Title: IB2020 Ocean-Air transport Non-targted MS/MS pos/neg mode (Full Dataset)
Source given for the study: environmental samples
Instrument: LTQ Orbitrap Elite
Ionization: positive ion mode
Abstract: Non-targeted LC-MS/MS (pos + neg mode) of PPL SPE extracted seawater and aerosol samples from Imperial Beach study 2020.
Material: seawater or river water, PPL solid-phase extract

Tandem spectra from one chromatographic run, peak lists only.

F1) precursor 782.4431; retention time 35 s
mz 256.820 intens 100
mz 254.823 intens 58
mz 258.817 intens 35
mz 314.778 intens 32
mz 372.737 intens 30
mz 198.861 intens 27
mz 80.947 intens 25
mz 374.733 intens 24
mz 196.864 intens 23
mz 316.775 intens 20
mz 312.781 intens 13
mz 432.692 intens 13
mz 430.695 intens 11
mz 370.740 intens 9

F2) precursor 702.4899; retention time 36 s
mz 292.784 intens 100
mz 294.781 intens 75
mz 80.947 intens 50
mz 352.739 intens 36
mz 256.820 intens 32
mz 350.743 intens 30
mz 82.944 intens 29
mz 258.817 intens 28
mz 290.786 intens 27
mz 198.860 intens 26
mz 254.822 intens 20
mz 200.858 intens 17
mz 196.865 intens 15
mz 296.778 intens 13

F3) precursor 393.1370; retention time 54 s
mz 393.133 intens 100
mz 361.109 intens 25
mz 375.119 intens 3
mz 375.080 intens 2
mz 217.066 intens 2
mz 347.122 intens 1
mz 199.056 intens 1
mz 231.083 intens 1
mz 331.130 intens 1
mz 349.139 intens 1
mz 349.100 intens 1

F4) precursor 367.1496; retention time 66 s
mz 230.080 intens 100
mz 367.151 intens 71
mz 247.107 intens 51
mz 229.096 intens 44
mz 332.112 intens 42
mz 188.070 intens 27
mz 350.122 intens 26
mz 202.086 intens 20
mz 258.112 intens 19
mz 144.080 intens 19
mz 314.102 intens 15
mz 349.107 intens 15
mz 276.122 intens 15
mz 349.140 intens 14

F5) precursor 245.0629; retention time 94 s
mz 245.062 intens 100
mz 187.057 intens 2
mz 112.086 intens 1
mz 70.064 intens 1
mz 199.110 intens 1
mz 203.106 intens 1
mz 126.011 intens 1

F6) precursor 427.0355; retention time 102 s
mz 427.034 intens 100
mz 269.112 intens 76
mz 271.128 intens 28
mz 299.122 intens 11
mz 285.107 intens 6
mz 300.130 intens 5
mz 244.080 intens 5
mz 241.117 intens 3

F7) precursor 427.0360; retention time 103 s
mz 427.035 intens 100
mz 269.112 intens 69
mz 271.128 intens 28
mz 299.123 intens 11
mz 300.131 intens 6
mz 285.107 intens 5
mz 244.080 intens 4
mz 241.117 intens 4
mz 213.086 intens 3
mz 239.102 intens 3
mz 409.120 intens 3

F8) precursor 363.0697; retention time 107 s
mz 363.068 intens 100
mz 243.119 intens 6
mz 345.107 intens 2
mz 283.112 intens 2
mz 317.111 intens 1
mz 142.938 intens 1
mz 345.144 intens 1
mz 278.113 intens 1
mz 319.129 intens 1
mz 86.035 intens 1
mz 299.098 intens 1

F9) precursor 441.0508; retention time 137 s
mz 441.050 intens 100
mz 283.128 intens 78
mz 285.143 intens 35
mz 313.138 intens 13
mz 299.122 intens 7
mz 314.145 intens 5
mz 258.096 intens 4
mz 297.143 intens 4
mz 271.092 intens 4
mz 284.131 intens 4
mz 226.070 intens 4

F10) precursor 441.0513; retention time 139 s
mz 441.050 intens 100
mz 283.128 intens 77
mz 285.144 intens 36
mz 313.139 intens 13
mz 299.123 intens 7
mz 284.132 intens 6
mz 314.145 intens 6
mz 258.096 intens 4
mz 271.092 intens 4
mz 297.143 intens 4
mz 226.070 intens 3
mz 286.147 intens 3

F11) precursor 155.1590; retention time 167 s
mz 155.159 intens 100
mz 121.098 intens 70
mz 92.060 intens 26
mz 91.054 intens 15

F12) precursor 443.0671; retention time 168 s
mz 245.112 intens 100
mz 198.961 intens 55
mz 185.091 intens 34
mz 244.104 intens 34
mz 315.154 intens 9
mz 72.057 intens 8
mz 259.128 intens 5

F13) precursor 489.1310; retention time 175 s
mz 489.129 intens 100
mz 409.173 intens 40
mz 346.132 intens 11
mz 345.129 intens 5
mz 365.146 intens 3
mz 471.190 intens 3
mz 277.094 intens 2
mz 471.126 intens 2

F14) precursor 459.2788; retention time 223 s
mz 301.176 intens 100
mz 440.261 intens 71
mz 441.120 intens 63
mz 91.949 intens 51
mz 133.085 intens 50
mz 336.139 intens 49
mz 86.096 intens 48
mz 110.945 intens 47
mz 302.273 intens 47
mz 405.709 intens 46
mz 400.476 intens 46
mz 261.255 intens 46
mz 84.024 intens 46
mz 63.068 intens 44

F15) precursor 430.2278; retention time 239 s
mz 430.222 intens 100
mz 117.053 intens 5
mz 333.822 intens 5
mz 69.025 intens 4
mz 365.304 intens 4
mz 222.779 intens 4
mz 68.973 intens 4
mz 269.878 intens 4
mz 54.005 intens 4
mz 239.832 intens 4
mz 161.880 intens 4
mz 312.251 intens 4
mz 146.910 intens 4
mz 274.109 intens 4

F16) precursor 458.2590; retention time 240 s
mz 317.118 intens 100
mz 62.937 intens 61
mz 281.693 intens 55
mz 277.174 intens 49
mz 364.682 intens 40

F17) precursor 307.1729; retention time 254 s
mz 185.136 intens 100
mz 307.172 intens 80
mz 186.139 intens 9
mz 198.031 intens 7

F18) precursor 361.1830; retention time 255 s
mz 361.146 intens 100
mz 361.181 intens 14

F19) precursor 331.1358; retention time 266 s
mz 331.135 intens 100
mz 259.151 intens 1
mz 300.124 intens 1

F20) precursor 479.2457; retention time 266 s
mz 479.251 intens 100
mz 461.177 intens 1
mz 447.171 intens 1

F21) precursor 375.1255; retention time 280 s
mz 375.124 intens 100
mz 303.176 intens 1

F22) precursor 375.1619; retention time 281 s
mz 375.161 intens 100
mz 303.177 intens 1

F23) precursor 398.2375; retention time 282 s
mz 398.232 intens 100
mz 383.995 intens 6
mz 357.162 intens 5
mz 193.903 intens 4
mz 362.233 intens 4
mz 149.943 intens 3
mz 226.035 intens 3
mz 115.026 intens 3
mz 131.922 intens 3
mz 390.805 intens 3
mz 129.921 intens 3
mz 132.141 intens 3
mz 109.967 intens 3

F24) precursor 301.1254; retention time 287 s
mz 301.124 intens 100
mz 217.097 intens 4
mz 241.121 intens 3
mz 283.131 intens 3
mz 255.135 intens 3
mz 283.168 intens 2
mz 241.083 intens 2
mz 227.105 intens 2
mz 283.096 intens 2
mz 213.089 intens 1
mz 273.150 intens 1
mz 273.119 intens 1
mz 269.090 intens 1
mz 259.106 intens 1

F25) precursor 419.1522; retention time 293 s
mz 419.193 intens 100
mz 419.140 intens 66

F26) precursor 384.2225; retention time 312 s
mz 117.054 intens 100
mz 372.785 intens 50
mz 148.157 intens 46
mz 68.994 intens 46
mz 83.965 intens 46
mz 366.229 intens 46
mz 129.097 intens 46
mz 57.054 intens 45
mz 307.837 intens 43
mz 148.925 intens 42
mz 128.868 intens 40

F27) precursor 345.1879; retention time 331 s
mz 345.186 intens 100
mz 327.160 intens 1
mz 144.101 intens 1
mz 99.043 intens 1
mz 285.110 intens 1

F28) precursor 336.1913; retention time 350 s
mz 336.186 intens 100
mz 318.180 intens 41
mz 233.128 intens 23
mz 274.166 intens 20
mz 291.169 intens 19
mz 275.175 intens 18
mz 197.092 intens 14
mz 319.158 intens 13
mz 85.028 intens 12
mz 301.153 intens 11
mz 318.235 intens 11
mz 273.158 intens 10
mz 147.116 intens 9
mz 319.188 intens 8

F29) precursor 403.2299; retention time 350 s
mz 403.230 intens 100
mz 331.208 intens 25

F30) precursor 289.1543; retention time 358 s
mz 150.054 intens 100
mz 138.091 intens 74
mz 289.156 intens 61
mz 164.070 intens 47
mz 272.127 intens 39
mz 122.060 intens 35
mz 140.106 intens 28
mz 97.064 intens 20
mz 230.117 intens 18
mz 152.070 intens 16
mz 108.044 intens 12
mz 244.132 intens 12
mz 261.160 intens 7
mz 160.075 intens 5
